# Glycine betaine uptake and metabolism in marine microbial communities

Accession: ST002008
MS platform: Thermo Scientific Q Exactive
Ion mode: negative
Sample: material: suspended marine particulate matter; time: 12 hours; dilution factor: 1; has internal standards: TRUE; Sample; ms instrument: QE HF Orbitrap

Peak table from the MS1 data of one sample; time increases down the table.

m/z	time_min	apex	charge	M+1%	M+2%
61.0269	6.71	2.9e5	-	-	-
171.0668	6.74	3.1e5	-	-	-
131.0352	6.74	2.6e5	-	-	-
208.0614	6.74	7.4e4	-	-	-
126.9862	6.78	2.3e5	-	-	-
87.0076	6.78	1.3e5	-	-	-
96.0080	6.78	9.5e4	-	-	-
61.0173	6.80	5.6e5	-	-	-
214.0806	6.80	1.9e5	-	-	-
252.9377	6.80	1.4e5	-	-	-
112.9845	6.80	1.3e5	-	-	-
122.9665	6.80	1.2e5	-	-	-
146.0238	6.80	8.6e4	-	-	-
209.9687	6.81	1.5e5	-	-	-
61.9982	6.83	1.5e5	-	-	-
125.9938	6.83	1.5e5	-	-	-
186.9652	6.83	1.3e5	-	-	-
126.9971	6.85	7.3e5	-	-	-
237.1244	6.85	5.7e5	-	-	-
90.0086	6.85	2.4e5	-	-	-
119.0604	6.85	1.8e5	-	-	-
146.9651	6.85	1.1e5	-	-	-
60.9788	6.86	1.4e5	-	-	-
146.9725	6.88	1.7e5	-	-	-
141.0005	6.88	1.1e5	-	-	-
60.8695	6.89	6.6e5	-	-	-
65.0134	6.89	4.8e5	-	-	-
136.0506	6.89	4.0e5	-	-	-
157.0511	6.89	3.3e5	-	-	-
95.0239	6.89	2.7e5	-	-	-
61.0166	6.91	6.3e5	-	-	-
82.0399	6.92	6.7e5	-	-	-
61.0042	6.92	4.8e5	-	-	-
92.0242	6.92	4.5e5	-	-	-
107.0433	6.92	3.3e5	-	-	-
110.0348	6.92	2.8e5	-	-	-
148.0507	6.92	2.5e5	-	-	-
138.0663	6.92	2.3e5	-	-	-
198.0781	6.92	1.7e5	-	-	-
96.0556	6.92	1.5e5	-	-	-
72.0079	6.92	1.4e5	-	-	-
92.0494	6.92	1.4e5	-	-	-
149.0459	6.92	1.3e5	-	-	-
60.9742	6.92	1.3e5	-	-	-
134.0713	6.92	1.3e5	-	-	-
116.0244	6.92	1.2e5	-	-	-
325.1846	6.92	9.6e4	-	-	-
126.9971	6.94	8.0e5	-	-	-
145.0511	6.94	5.7e5	-	-	-
150.0665	6.94	2.8e5	-	-	-
65.9972	6.94	2.2e5	-	-	-
239.1400	6.94	1.4e5	-	-	-
137.9395	6.94	1.4e5	-	-	-
157.0115	6.94	1.2e5	-	-	-
114.9351	6.96	5.4e5	-	-	-
87.0439	6.96	4.8e5	-	-	-
121.0509	6.97	5.1e5	-	-	-
120.0556	6.97	4.7e5	-	-	-
105.0447	6.97	4.5e5	-	-	-
130.0401	6.97	4.3e5	-	-	-
134.0350	6.97	3.5e5	-	-	-
118.0400	6.97	3.3e5	-	-	-
133.0510	6.97	2.9e5	-	-	-
147.0667	6.97	2.3e5	-	-	-
189.0775	6.97	2.1e5	-	-	-
175.0619	6.97	1.8e5	-	-	-
144.0558	6.97	1.7e5	-	-	-
173.0461	6.97	1.6e5	-	-	-
74.9926	6.97	1.5e5	-	-	-
102.0549	6.97	1.4e5	-	-	-
158.0716	6.97	1.1e5	-	-	-
184.0622	6.97	9.4e4	-	-	-
91.0290	6.99	6.4e5	-	-	-
159.0669	6.99	3.3e5	-	-	-
163.0617	6.99	3.3e5	-	-	-
61.0269	6.99	2.8e5	-	-	-
111.0553	6.99	2.5e5	-	-	-
122.0349	6.99	2.1e5	-	-	-
173.0825	6.99	1.8e5	-	-	-
252.9379	6.99	1.2e5	-	-	-
111.0189	6.99	8.9e4	-	-	-
194.9054	7.03	1.8e5	-	-	-
97.0397	7.05	1.1e5	-	-	-
311.1693	7.06	1.3e5	-	-	-
114.9352	7.08	4.9e5	-	-	-
164.0345	7.08	2.1e5	-	-	-
180.9575	7.08	1.0e5	-	-	-
96.0080	7.11	9.7e4	-	-	-
60.8697	7.13	7.3e5	-	-	-
92.0494	7.13	1.4e5	-	-	-
101.0233	7.13	1.3e5	-	-	-
226.8993	7.13	1.2e5	-	-	-
115.0390	7.15	1.4e5	-	-	-
130.0400	7.16	3.7e5	-	-	-
61.9990	7.16	1.4e5	-	-	-
61.0022	7.18	6.6e5	-	-	-
61.1144	7.23	8.3e5	-	-	-
60.8696	7.23	8.0e5	-	-	-
87.0076	7.30	1.1e5	-	-	-
221.8955	7.32	2.7e5	-	-	-
367.6479	7.32	1.1e5	-	-	-
358.8736	7.32	1.0e5	-	-	-
260.7409	7.34	3.6e5	-	-	-
65.0134	7.35	3.2e5	-	-	-
159.0667	7.35	2.5e5	-	-	-
266.7345	7.37	4.8e5	-	-	-
78.9120	7.37	2.9e5	-	-	-
301.6738	7.37	1.5e5	-	-	-
265.7378	7.37	1.4e5	-	-	-
392.8197	7.38	3.0e5	-	-	-
176.8490	7.38	1.5e5	-	-	-
137.9396	7.38	1.4e5	-	-	-
164.0346	7.38	1.4e5	-	-	-
115.0389	7.38	1.1e5	-	-	-
160.8422	7.40	4.7e5	-	-	-
61.0269	7.40	3.1e5	-	-	-
390.8215	7.40	2.1e5	-	-	-
228.0530	7.40	1.7e5	-	-	-
124.0506	7.40	1.7e5	-	-	-
228.0506	7.42	2.3e5	-	-	-
61.9984	7.42	1.9e5	-	-	-
171.8470	7.42	1.6e5	-	-	-
120.0556	7.43	4.8e5	-	-	-
121.0509	7.43	4.5e5	-	-	-
136.0506	7.43	3.7e5	-	-	-
68.0130	7.43	2.1e5	-	-	-
220.7666	7.43	2.1e5	-	-	-
162.0665	7.43	2.0e5	-	-	-
296.6888	7.43	1.0e5	-	-	-
181.8416	7.45	2.8e5	-	-	-
158.8443	7.45	2.4e5	-	-	-
180.8264	7.46	7.8e5	-	-	-
169.8489	7.46	4.2e5	-	-	-
162.8402	7.46	2.6e5	-	-	-
61.0172	7.48	6.0e5	-	-	-
78.9235	7.48	2.8e5	-	-	-
117.0184	7.48	8.2e4	-	-	-
80.9216	7.49	3.1e5	-	-	-
219.8974	7.49	1.3e5	-	-	-
60.9787	7.51	3.0e5	-	-	-
213.0728	7.51	1.5e5	-	-	-
184.8224	7.52	7.2e5	-	-	-
60.8697	7.52	6.5e5	-	-	-
61.0039	7.52	2.8e5	-	-	-
102.0549	7.52	1.4e5	-	-	-
370.6478	7.52	1.4e5	-	-	-
87.0188	7.52	1.3e5	-	-	-
89.0233	7.52	9.7e4	-	-	-
82.0399	7.55	8.3e5	-	-	-
145.0511	7.55	8.0e5	-	-	-
105.0447	7.55	5.5e5	-	-	-
82.0286	7.55	5.2e5	-	-	-
186.0780	7.55	4.3e5	-	-	-
124.0506	7.55	3.6e5	-	-	-
95.0239	7.55	3.6e5	-	-	-
222.7646	7.55	3.5e5	-	-	-
96.9106	7.55	3.2e5	-	-	-
99.0188	7.55	3.0e5	-	-	-
81.0446	7.55	2.9e5	-	-	-
94.9127	7.55	2.6e5	-	-	-
111.0553	7.55	2.5e5	-	-	-
92.0494	7.55	1.3e5	-	-	-
364.6484	7.55	1.2e5	-	-	-
299.6854	7.57	4.9e5	-	-	-
223.8935	7.57	1.6e5	-	-	-
61.0059	7.59	2.1e5	-	-	-
307.6777	7.59	2.1e5	-	-	-
368.6479	7.59	1.9e5	-	-	-
305.6795	7.60	8.1e5	-	-	-
304.6805	7.60	6.9e5	-	-	-
167.8508	7.60	2.7e5	-	-	-
61.0367	7.60	1.9e5	-	-	-
303.8868	7.60	1.8e5	-	-	-
366.6477	7.60	1.8e5	-	-	-
129.0547	7.60	9.0e4	-	-	-
60.8696	7.62	5.2e5	-	-	-
302.6827	7.62	5.2e5	-	-	-
115.0390	7.62	1.4e5	-	-	-
235.9114	7.62	1.3e5	-	-	-
61.0273	7.63	3.3e5	-	-	-
306.6783	7.66	5.7e5	-	-	-
63.9995	7.66	1.6e5	-	-	-
116.9275	7.70	6.4e5	-	-	-
122.0349	7.70	5.8e5	-	-	-
136.0506	7.70	5.3e5	-	-	-
179.8436	7.70	3.8e5	-	-	-
175.0619	7.70	3.1e5	-	-	-
176.8490	7.70	1.9e5	-	-	-
138.0663	7.70	1.4e5	-	-	-
308.6764	7.71	2.5e5	-	-	-
100.0393	7.71	1.1e5	-	-	-
130.0400	7.73	5.5e5	-	-	-
105.0447	7.73	5.2e5	-	-	-
171.0668	7.73	5.1e5	-	-	-
118.0400	7.73	5.1e5	-	-	-
120.0556	7.73	5.1e5	-	-	-
110.0348	7.73	2.7e5	-	-	-
218.8958	7.73	2.5e5	-	-	-
162.0665	7.73	2.2e5	-	-	-
356.8756	7.73	1.9e5	-	-	-
107.0240	7.73	1.7e5	-	-	-
173.0825	7.73	1.5e5	-	-	-
60.9567	7.74	3.3e5	-	-	-
358.8738	7.74	2.2e5	-	-	-
158.8441	7.74	1.0e5	-	-	-
224.7626	7.76	3.0e5	-	-	-
68.0130	7.76	2.4e5	-	-	-
300.6847	7.76	2.2e5	-	-	-
178.8474	7.76	1.4e5	-	-	-
167.0568	7.76	1.0e5	-	-	-
92.0242	7.77	4.2e5	-	-	-
60.9673	7.79	3.0e5	-	-	-
193.0501	7.80	1.4e5	-	-	-
80.0105	7.82	1.6e5	-	-	-
61.0359	7.83	3.8e5	-	-	-
89.0232	7.85	1.3e5	-	-	-
228.0510	7.88	2.3e5	-	-	-
60.8696	7.89	7.3e5	-	-	-
128.0343	7.91	3.9e5	-	-	-
138.0663	7.91	2.0e5	-	-	-
146.0714	7.91	1.8e5	-	-	-
173.0823	7.91	1.1e5	-	-	-
61.0056	7.92	2.2e5	-	-	-
61.9983	7.92	2.0e5	-	-	-
137.9395	7.92	1.1e5	-	-	-
122.0844	7.94	3.7e5	-	-	-
88.0028	7.94	1.1e5	-	-	-
61.0098	7.96	1.7e5	-	-	-
178.0716	7.96	1.2e5	-	-	-
184.0854	7.99	5.3e5	-	-	-
116.0706	7.99	9.9e4	-	-	-
96.9763	8.00	9.8e4	-	-	-
60.8696	8.02	8.3e5	-	-	-
186.0779	8.02	1.9e5	-	-	-
102.0549	8.02	1.7e5	-	-	-
92.0494	8.03	1.4e5	-	-	-
131.0834	8.05	2.2e5	-	-	-
124.0506	8.05	1.8e5	-	-	-
100.0393	8.05	1.1e5	-	-	-
107.0240	8.06	1.7e5	-	-	-
80.0105	8.08	1.6e5	-	-	-
308.6763	8.08	1.3e5	-	-	-
152.0014	8.09	2.8e5	-	-	-
96.0556	8.09	1.4e5	-	-	-
87.0188	8.09	1.2e5	-	-	-
157.0114	8.09	1.2e5	-	-	-
300.6849	8.09	1.1e5	-	-	-
228.0509	8.11	1.2e5	-	-	-
91.0290	8.14	7.8e5	-	-	-
145.0510	8.14	7.0e5	-	-	-
92.0242	8.14	6.1e5	-	-	-
82.0398	8.14	5.6e5	-	-	-
65.0133	8.14	5.1e5	-	-	-
148.0507	8.14	4.8e5	-	-	-
136.0507	8.14	4.6e5	-	-	-
133.0509	8.14	4.1e5	-	-	-
105.0447	8.14	3.8e5	-	-	-
163.0617	8.14	3.7e5	-	-	-
122.0348	8.14	3.4e5	-	-	-
111.0553	8.14	3.1e5	-	-	-
159.0668	8.14	2.7e5	-	-	-
162.0665	8.14	2.3e5	-	-	-
175.0618	8.14	2.1e5	-	-	-
131.0353	8.15	3.6e5	-	-	-
82.0286	8.15	3.6e5	-	-	-
118.0400	8.15	3.5e5	-	-	-
123.0553	8.15	3.2e5	-	-	-
171.0669	8.15	3.2e5	-	-	-
134.0350	8.15	3.1e5	-	-	-
95.0239	8.15	1.6e5	-	-	-
61.0173	8.17	4.4e5	-	-	-
68.0130	8.17	3.9e5	-	-	-
74.0235	8.17	1.6e5	-	-	-
140.9646	8.17	1.1e5	-	-	-
258.7332	8.19	1.7e5	-	-	-
260.7306	8.19	1.5e5	-	-	-
163.8957	8.19	1.4e5	-	-	-
90.9702	8.20	3.3e5	-	-	-
74.9926	8.20	3.3e5	-	-	-
215.1285	8.22	2.0e5	-	-	-
259.7316	8.22	1.9e5	-	-	-
257.7337	8.22	1.8e5	-	-	-
92.0494	8.23	1.1e5	-	-	-
60.8696	8.25	7.3e5	-	-	-
60.9794	8.25	4.3e5	-	-	-
61.0358	8.25	2.8e5	-	-	-
157.0115	8.25	1.0e5	-	-	-
213.7835	8.26	2.9e5	-	-	-
346.8722	8.26	2.4e5	-	-	-
136.8766	8.26	1.8e5	-	-	-
215.7813	8.26	1.7e5	-	-	-
211.7858	8.26	1.3e5	-	-	-
123.9010	8.28	3.8e5	-	-	-
214.7828	8.28	2.3e5	-	-	-
125.8989	8.28	1.3e5	-	-	-
117.0183	8.28	1.3e5	-	-	-
138.8743	8.29	2.1e5	-	-	-
348.8698	8.31	2.6e5	-	-	-
145.0510	8.32	6.9e5	-	-	-
131.0353	8.32	5.1e5	-	-	-
148.0507	8.32	4.2e5	-	-	-
133.0510	8.32	3.9e5	-	-	-
163.0617	8.32	3.4e5	-	-	-
122.0349	8.32	3.0e5	-	-	-
87.0188	8.32	1.3e5	-	-	-
61.0271	8.36	3.3e5	-	-	-
132.8992	8.36	1.8e5	-	-	-
130.0400	8.37	4.4e5	-	-	-
171.8308	8.37	4.4e5	-	-	-
120.0557	8.37	4.2e5	-	-	-
60.9738	8.37	1.4e5	-	-	-
169.8332	8.39	8.2e5	-	-	-
170.8326	8.39	7.5e5	-	-	-
172.8295	8.39	5.5e5	-	-	-
174.8283	8.39	2.1e5	-	-	-
173.8281	8.39	1.5e5	-	-	-
61.0430	8.39	1.2e5	-	-	-
115.0391	8.39	1.2e5	-	-	-
167.8360	8.41	6.9e5	-	-	-
168.8355	8.41	4.9e5	-	-	-
182.9295	8.41	4.3e5	-	-	-
208.0613	8.41	1.4e5	-	-	-
134.8966	8.41	1.4e5	-	-	-
89.0232	8.41	1.2e5	-	-	-
268.8014	8.42	1.5e5	-	-	-
187.0970	8.42	9.3e4	-	-	-
184.9267	8.44	2.0e5	-	-	-
194.9052	8.44	1.2e5	-	-	-
135.8938	8.46	3.2e5	-	-	-
68.0130	8.46	3.1e5	-	-	-
81.0446	8.46	2.9e5	-	-	-
107.0240	8.46	2.1e5	-	-	-
114.0186	8.46	1.7e5	-	-	-
60.9795	8.47	2.2e5	-	-	-
110.0348	8.49	1.7e5	-	-	-
74.9607	8.49	1.4e5	-	-	-
74.0235	8.49	1.2e5	-	-	-
257.9393	8.50	3.5e5	-	-	-
150.8857	8.50	1.4e5	-	-	-
284.2679	8.50	1.3e5	-	-	-
158.9081	8.50	1.2e5	-	-	-
164.0345	8.52	2.3e5	-	-	-
210.8419	8.52	1.1e5	-	-	-
92.0494	8.52	1.1e5	-	-	-
100.9844	8.52	9.2e4	-	-	-
159.9046	8.54	2.8e5	-	-	-
151.0252	8.54	1.3e5	-	-	-
174.8603	8.54	1.2e5	-	-	-
72.0079	8.54	1.2e5	-	-	-
61.0054	8.55	2.4e5	-	-	-
61.9983	8.55	1.7e5	-	-	-
188.0924	8.57	1.8e5	-	-	-
61.0094	8.57	1.5e5	-	-	-
137.8909	8.57	1.5e5	-	-	-
95.9790	8.57	1.3e5	-	-	-
60.9746	8.57	1.2e5	-	-	-
111.0189	8.57	8.5e4	-	-	-
242.1038	8.57	8.0e4	-	-	-
146.8658	8.60	3.0e5	-	-	-
180.8590	8.60	1.8e5	-	-	-
180.0520	8.60	1.4e5	-	-	-
270.7982	8.60	1.2e5	-	-	-
102.0549	8.60	1.1e5	-	-	-
93.0082	8.60	7.7e4	-	-	-
103.9978	8.60	7.4e4	-	-	-
210.9313	8.62	1.6e5	-	-	-
228.0437	8.62	1.3e5	-	-	-
213.0728	8.62	1.2e5	-	-	-
96.9589	8.62	8.5e4	-	-	-
232.9247	8.62	8.0e4	-	-	-
121.0509	8.63	4.9e5	-	-	-
78.9177	8.63	4.6e5	-	-	-
135.8938	8.63	3.0e5	-	-	-
164.8387	8.63	2.2e5	-	-	-
162.8417	8.63	2.0e5	-	-	-
176.8583	8.63	1.1e5	-	-	-
182.8610	8.63	9.9e4	-	-	-
348.8695	8.63	8.1e4	-	-	-
61.0166	8.65	6.5e5	-	-	-
131.8889	8.65	5.1e5	-	-	-
177.8593	8.65	1.6e5	-	-	-
152.8828	8.66	1.6e5	-	-	-
212.9478	8.66	1.1e5	-	-	-
199.1699	8.66	1.1e5	-	-	-
117.0182	8.66	7.3e4	-	-	-
134.8641	8.68	6.3e5	-	-	-
156.9969	8.68	9.8e4	-	-	-
154.0420	8.68	7.5e4	-	-	-
60.8696	8.70	5.2e5	-	-	-
150.0412	8.70	3.3e5	-	-	-
286.9123	8.70	1.5e5	-	-	-
210.8421	8.70	7.9e4	-	-	-
208.9343	8.71	3.7e5	-	-	-
133.8861	8.71	2.4e5	-	-	-
246.0573	8.73	2.9e5	-	-	-
96.9209	8.73	2.6e5	-	-	-
306.9309	8.73	1.3e5	-	-	-
186.0183	8.73	1.2e5	-	-	-
72.0079	8.73	1.0e5	-	-	-
284.2681	8.74	9.3e4	-	-	-
